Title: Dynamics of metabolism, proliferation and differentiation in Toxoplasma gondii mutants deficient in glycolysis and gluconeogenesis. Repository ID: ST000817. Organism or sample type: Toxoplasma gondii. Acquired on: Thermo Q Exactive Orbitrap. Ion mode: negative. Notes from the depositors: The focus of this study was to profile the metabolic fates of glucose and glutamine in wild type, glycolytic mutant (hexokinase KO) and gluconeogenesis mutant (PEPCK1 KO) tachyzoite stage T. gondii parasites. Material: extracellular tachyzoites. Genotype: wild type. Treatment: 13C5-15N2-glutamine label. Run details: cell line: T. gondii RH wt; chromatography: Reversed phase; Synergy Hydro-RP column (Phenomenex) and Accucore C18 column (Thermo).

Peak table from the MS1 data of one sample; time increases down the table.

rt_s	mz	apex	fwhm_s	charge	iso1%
171	456.202	7.9e4	6	-	-
171	173.045	7.6e4	20	-	-
171	438.218	6.6e4	5	-	-
171	213.124	1.8e5	10	-	-
171	257.080	5.7e4	6	-	-
171	303.120	6.8e4	6	-	-
171	354.078	4.4e4	6	-	-
172	286.091	2.4e5	9	-	-
172	332.097	2.4e5	7	-	-
172	255.083	1.4e5	6	-	-
172	437.215	2.8e5	6	-	-
172	276.062	1.6e5	8	-	-
172	287.125	1.5e5	15	-	-
172	126.904	1.4e5	97	-	-
172	286.141	8.0e4	8	-	-
172	146.081	6.6e4	7	-	-
172	316.080	4.2e4	7	-	-
172	218.193	4.0e4	6	-	-
172	442.017	8.7e4	110	-	-
172	524.940	3.8e4	28	-	-
172	146.960	8.3e4	64	-	-
172	253.083	4.3e4	13	-	-
173	342.968	6.1e4	9	-	-
173	345.973	6.0e4	6	-	-
173	344.966	4.0e4	7	-	-
173	287.095	3.5e4	3	-	-
173	132.867	2.2e5	7	-	-
173	121.040	1.4e5	16	-	-
173	378.945	1.3e5	9	-	-
173	278.059	5.0e4	6	-	-
173	382.939	3.9e4	9	-	-
174	380.942	1.2e5	9	-	-
174	431.179	3.8e4	8	-	-
174	146.035	3.5e4	4	-	-
174	162.892	4.1e4	34	-	-
174	553.216	3.7e4	4	-	-
175	429.098	5.4e4	10	-	-
176	374.157	1.6e5	11	-	-
176	179.840	6.8e4	101	-	-
178	215.009	6.4e4	2	-	-
